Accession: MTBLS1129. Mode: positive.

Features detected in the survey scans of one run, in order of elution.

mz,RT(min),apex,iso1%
810.182,3.94,4.8e3,-
809.936,3.94,4.4e3,76
873.344,3.95,4.4e3,-
399.770,3.95,3.7e3,-
782.565,3.95,6.2e3,-
736.651,3.95,4.5e3,-
798.993,3.95,3.7e3,-
714.408,3.96,6.3e3,-
833.199,3.96,4.9e3,-
832.949,3.96,4.4e3,116
676.424,3.96,8.2e3,-
758.565,3.96,6.7e3,-
842.445,3.96,4.1e3,-
660.394,3.96,3.7e3,-
761.589,3.97,5.8e3,-
724.529,3.97,4.0e3,-
890.709,3.98,4.0e3,-
752.417,3.99,1.2e4,32
782.573,3.99,6.0e3,71
538.336,3.99,4.7e3,-
522.341,4.00,2.9e4,26
740.401,4.00,2.0e4,37
748.447,4.00,1.4e4,40
726.981,4.00,8.6e3,-
726.781,4.00,7.5e3,-
726.578,4.00,3.8e3,-
766.542,4.00,3.8e3,-
727.385,4.01,3.7e3,-
231.908,4.01,6.3e3,-
273.955,4.01,5.7e3,-
317.131,4.02,5.7e3,-
674.409,4.02,4.2e3,-
710.408,4.03,4.3e3,-
754.432,4.03,2.6e4,38
574.358,4.03,9.7e3,-
782.561,4.03,4.5e3,-
739.442,4.04,6.1e3,-
719.471,4.05,6.8e3,54
782.572,4.06,4.4e3,-
554.245,4.06,7.2e3,-
873.964,4.06,3.6e3,53
462.267,4.07,7.7e3,30
847.443,4.07,4.3e3,-
812.431,4.07,4.1e3,-
846.946,4.08,6.9e3,92
846.780,4.08,5.6e3,145
510.341,4.08,2.8e4,25
546.363,4.08,2.2e4,24
742.415,4.08,1.2e4,33
686.446,4.08,1.2e4,38
508.327,4.09,2.2e4,26
702.441,4.09,1.7e4,36
740.401,4.09,1.5e4,36
544.350,4.09,1.3e4,-
526.337,4.09,1.0e4,24
144.101,4.09,3.9e3,-
916.174,4.09,5.2e3,-
782.562,4.09,4.0e3,-
857.131,4.10,6.2e3,-
973.002,4.10,6.0e3,94
979.493,4.10,4.3e3,-
255.942,4.10,7.5e3,-
972.838,4.10,4.0e3,177
810.601,4.10,3.7e3,-
759.224,4.10,3.6e3,-
848.439,4.11,5.3e3,-
853.861,4.11,4.8e3,-
989.513,4.12,1.1e4,97
989.346,4.12,5.6e3,213
854.009,4.12,5.0e3,-
995.837,4.12,4.7e3,99
848.580,4.12,4.5e3,-
853.716,4.12,4.0e3,-
848.302,4.12,3.6e3,-
993.341,4.12,3.6e3,-
239.966,4.12,4.8e3,-
749.482,4.13,1.4e4,27
296.117,4.13,4.7e3,-
748.481,4.13,1.6e4,-
299.111,4.13,3.6e3,-
718.747,4.14,3.0e4,-
378.713,4.14,5.4e3,42
590.389,4.14,4.4e3,-
757.429,4.14,4.4e3,-
576.372,4.16,4.2e3,-
500.322,4.17,1.5e4,21
558.792,4.17,1.5e4,-
716.730,4.17,1.5e4,-
698.447,4.17,1.3e4,35
658.415,4.17,1.2e4,35
540.590,4.17,7.7e3,-
482.310,4.17,7.3e3,-
722.465,4.17,6.7e3,41
684.429,4.17,6.5e3,37
377.705,4.17,4.9e3,44
738.930,4.17,4.6e3,-
823.411,4.18,4.1e3,-
471.183,4.21,3.0e4,17
266.174,4.22,5.4e3,-
239.969,4.22,5.1e3,-
261.110,4.22,3.6e3,-
844.435,4.23,3.7e3,-
226.182,4.23,3.6e3,-
239.966,4.25,5.6e3,-
700.426,4.26,4.6e3,45
740.413,4.26,3.9e3,-
479.141,4.27,1.9e4,17
290.075,4.27,7.0e3,-
724.422,4.28,2.3e4,32
544.347,4.28,1.2e4,26
760.580,4.28,4.6e3,-
756.449,4.28,1.3e4,34
754.432,4.28,8.8e3,-
574.358,4.28,7.2e3,30
202.216,4.29,5.2e3,-
353.229,4.31,5.1e3,-
261.110,4.31,3.2e4,-
239.966,4.32,5.4e3,-
756.410,4.34,7.2e3,52
262.236,4.34,7.8e3,-
756.417,4.34,7.3e3,51
199.182,4.35,1.6e4,13
239.969,4.35,5.7e3,-
558.603,4.36,2.4e4,-
716.943,4.36,7.6e3,-
754.416,4.36,5.9e3,37
488.294,4.37,3.0e4,25
337.252,4.38,7.8e3,-
448.306,4.38,6.6e3,25
244.645,4.38,4.6e3,-
261.640,4.38,4.5e3,-
273.149,4.38,4.0e3,-
432.308,4.38,5.9e3,-
770.424,4.38,3.5e3,-
246.151,4.40,7.9e3,-
216.101,4.40,4.1e3,-
732.482,4.41,1.0e4,-
760.585,4.42,4.0e3,-
181.086,4.42,7.3e3,-
733.487,4.43,4.8e3,-
584.360,4.44,1.5e4,27
741.457,4.44,8.5e3,-
257.131,4.45,3.7e3,-
730.437,4.46,7.0e3,-
272.933,4.46,6.4e3,-
464.281,4.47,4.8e3,-
298.045,4.51,3.2e4,-
215.923,4.51,3.1e4,-
198.940,4.51,1.3e4,-
273.955,4.51,4.8e3,-
280.096,4.51,4.5e3,-
90.526,4.52,3.8e3,-
770.432,4.53,5.8e3,43
748.480,4.53,7.2e3,-
686.442,4.55,4.0e3,43
557.222,4.57,5.1e3,37
538.249,4.57,4.5e3,28
90.507,4.57,3.6e3,-
464.284,4.58,6.0e3,29
414.297,4.58,1.0e4,30
464.280,4.58,5.2e3,33
231.907,4.58,5.1e3,-
287.173,4.60,5.3e3,-
237.002,4.61,3.6e3,-
732.450,4.62,2.2e4,34
367.135,4.62,4.9e3,-
740.413,4.62,4.1e3,54
239.966,4.63,6.6e3,-
208.943,4.64,5.2e3,-
542.367,4.64,1.8e4,22
250.177,4.64,8.6e3,14
272.933,4.65,7.3e3,-
448.305,4.66,8.8e3,27
301.076,4.68,3.7e3,-
90.507,4.68,3.8e3,-
271.184,4.69,8.4e3,-
225.195,4.71,2.0e4,14
292.153,4.73,1.5e4,14
583.255,4.73,1.5e4,29
158.027,4.75,2.1e4,-
156.041,4.76,7.2e3,-
165.046,4.76,5.6e3,-
236.999,4.76,4.3e3,-
239.969,4.80,6.5e3,-
716.457,4.80,3.6e3,37
255.945,4.80,1.1e4,-
231.907,4.81,5.1e3,-
355.262,4.83,1.4e4,28
373.271,4.83,4.9e3,31
353.156,4.83,3.7e3,-
633.254,4.83,5.3e3,38
218.151,4.84,4.2e3,-
82.014,4.84,4.8e3,-
239.966,4.85,7.0e3,-
184.003,4.86,1.1e4,-
309.131,4.86,8.6e3,15
126.994,4.86,4.0e3,-
365.277,4.86,3.8e3,-
130.967,4.87,2.5e4,-
142.976,4.87,2.7e4,-
126.989,4.88,4.0e3,-
299.183,4.90,2.5e4,12
253.642,4.90,5.3e3,-
488.268,4.90,1.9e4,23
432.311,4.90,1.1e4,25
244.638,4.90,1.1e4,32
472.299,4.91,1.5e4,28
288.287,4.91,3.6e3,-
301.284,4.92,6.3e3,-
236.999,4.92,3.9e3,-
239.969,4.92,7.0e3,-
231.250,4.93,3.9e3,-
344.219,4.96,4.5e3,-
231.910,4.97,4.9e3,-
614.182,4.97,6.5e3,37
288.291,4.98,8.0e3,17
385.306,4.98,4.3e3,-
245.080,4.98,4.0e3,-
432.311,5.01,3.2e4,24
244.638,5.01,2.2e4,26
265.153,5.01,1.3e4,32
235.633,5.01,6.7e3,-
414.511,5.01,5.8e3,-
339.265,5.01,5.6e3,-
316.056,5.01,1.1e4,-
194.154,5.01,8.7e3,-
101.950,5.01,6.8e3,-
318.877,5.01,6.1e3,-
280.099,5.01,5.5e3,-
253.642,5.02,9.2e3,-
248.158,5.02,3.9e3,53
255.942,5.03,1.1e4,-
272.257,5.03,7.7e3,-
110.008,5.05,1.3e4,-
485.269,5.05,5.4e3,32
255.945,5.06,1.1e4,-
272.933,5.06,7.8e3,-
200.236,5.07,1.6e4,14
218.151,5.08,4.5e3,-
158.961,5.09,9.1e3,-
215.158,5.11,1.7e4,-
491.229,5.11,1.4e4,24
535.205,5.11,7.7e3,19
318.104,5.11,6.8e3,15
255.942,5.11,1.1e4,-
254.249,5.15,1.2e4,-
214.252,5.16,8.5e3,15
348.989,5.16,5.4e3,-
350.986,5.16,5.0e3,-
239.966,5.17,7.2e3,-
419.239,5.19,4.5e3,-
255.945,5.19,1.1e4,-
256.299,5.20,6.0e3,-
185.115,5.21,5.9e3,-
231.907,5.21,4.8e3,-
288.287,5.21,3.6e3,-
228.267,5.22,4.0e3,-
230.246,5.22,2.2e4,16
239.966,5.23,7.0e3,-
126.989,5.23,4.3e3,-
238.216,5.27,4.7e3,-
255.942,5.28,1.1e4,-
232.927,5.31,6.4e3,-
174.128,5.32,9.2e3,17
280.263,5.33,1.8e4,18
324.235,5.35,6.4e3,25
168.027,5.35,4.0e3,-
255.945,5.36,1.1e4,-
239.966,5.41,7.2e3,-
453.169,5.41,5.9e3,27
437.193,5.41,2.0e4,24
415.211,5.41,6.4e3,21
358.295,5.42,3.8e3,-
346.198,5.44,1.6e4,16
429.368,5.44,1.8e4,23
459.465,5.45,3.0e4,-
325.138,5.45,7.4e3,16
159.077,5.45,7.2e3,-
307.127,5.45,6.9e3,-
482.320,5.45,4.7e3,30
230.119,5.45,4.3e3,39
521.217,5.45,3.7e3,32
238.109,5.45,2.2e4,25
255.942,5.46,1.0e4,-
168.024,5.47,3.9e3,-
395.326,5.49,4.4e3,-
293.209,5.50,4.3e3,24
468.307,5.50,4.2e3,-
302.305,5.51,3.1e4,16
457.230,5.51,1.1e4,28
215.923,5.51,2.8e4,-
362.891,5.51,2.1e4,-
88.954,5.51,1.6e4,-
318.879,5.51,9.5e3,-
151.035,5.51,6.8e3,-
273.955,5.51,4.6e3,-
167.012,5.52,1.6e4,-
539.208,5.52,7.2e3,21
215.092,5.52,4.7e3,-
318.301,5.54,2.3e4,19
531.264,5.54,4.4e3,-
258.278,5.54,4.2e3,-
255.942,5.57,1.1e4,-
288.197,5.57,1.1e4,16
459.379,5.57,4.2e3,-
288.200,5.57,1.0e4,17
112.978,5.58,1.1e4,-
255.945,5.59,1.1e4,-
236.999,5.59,3.6e3,-
455.386,5.59,9.5e3,28
126.989,5.59,3.7e3,-
282.907,5.59,3.6e3,-
175.133,5.61,4.7e3,-
382.313,5.61,8.8e3,-
104.106,5.62,1.2e4,6
490.290,5.62,4.6e3,-
126.992,5.64,3.8e3,-
263.201,5.64,1.8e4,-
73.532,5.65,4.3e3,-
518.323,5.67,2.7e4,23
278.638,5.67,9.0e3,-
500.277,5.67,4.7e3,28
266.638,5.68,4.1e3,33
350.253,5.68,4.8e3,30
542.322,5.69,9.7e3,27
266.641,5.69,4.4e3,30
290.639,5.69,3.8e3,29
228.267,5.69,1.3e4,18
61.008,5.70,6.3e3,-
231.907,5.71,4.9e3,-
255.945,5.72,1.0e4,-
300.289,5.73,2.5e4,20
322.271,5.73,9.4e3,21
284.292,5.73,6.4e3,-
370.353,5.73,4.6e3,-
264.268,5.73,4.6e3,-
289.139,5.74,3.0e4,15
149.060,5.74,4.8e3,-
255.945,5.76,1.0e4,-
445.339,5.76,4.0e3,29
452.275,5.77,1.7e4,20
410.265,5.77,5.7e3,22
416.339,5.78,6.8e3,-
374.316,5.79,9.4e3,23
516.306,5.80,1.6e4,21
578.277,5.80,8.3e3,32
308.615,5.80,5.9e3,34
242.282,5.80,5.0e3,-
494.554,5.80,3.8e3,-
466.326,5.81,4.2e3,-
372.311,5.82,2.3e4,20
255.193,5.83,1.9e4,-
502.293,5.83,9.1e3,24
482.324,5.83,7.5e3,27
258.278,5.83,6.5e3,14
422.267,5.83,1.1e4,19
304.301,5.83,1.0e4,21
277.236,5.84,5.4e3,19
464.313,5.85,6.3e3,26
343.245,5.86,2.6e4,16
321.262,5.86,1.4e4,-
511.156,5.86,1.3e4,24
527.131,5.86,7.7e3,27
256.299,5.86,4.3e3,17
452.276,5.87,1.2e4,20
324.288,5.88,4.2e3,-
478.293,5.88,1.5e4,22
337.272,5.88,7.0e3,-
415.353,5.90,1.9e4,22
568.341,5.90,7.5e3,32
542.319,5.91,2.5e4,23
604.289,5.91,9.5e3,29
321.622,5.91,5.6e3,42
271.660,5.91,5.0e3,52
134.117,5.91,4.3e3,-
520.575,5.91,4.1e3,-
319.194,5.91,4.0e3,-
271.656,5.91,5.4e3,47
544.338,5.92,2.0e4,27
291.646,5.92,5.3e3,34
291.196,5.93,6.4e3,-
379.192,5.93,3.6e3,38
440.275,5.93,4.3e3,-
504.304,5.96,8.9e3,21
255.942,5.96,8.8e3,-
566.277,5.96,4.8e3,29
442.354,5.96,3.6e3,32
269.643,5.96,3.6e3,-
260.638,5.96,1.8e4,-
526.291,5.97,2.6e4,24
303.648,5.98,2.7e4,31
398.325,5.99,9.6e3,24
473.197,5.99,2.6e4,18
258.623,5.99,1.9e4,27
500.272,5.99,1.9e4,23
516.239,5.99,1.5e4,19
337.273,5.99,1.2e4,25
460.281,5.99,9.7e3,26
478.516,5.99,4.6e3,-
524.279,5.99,4.3e3,-
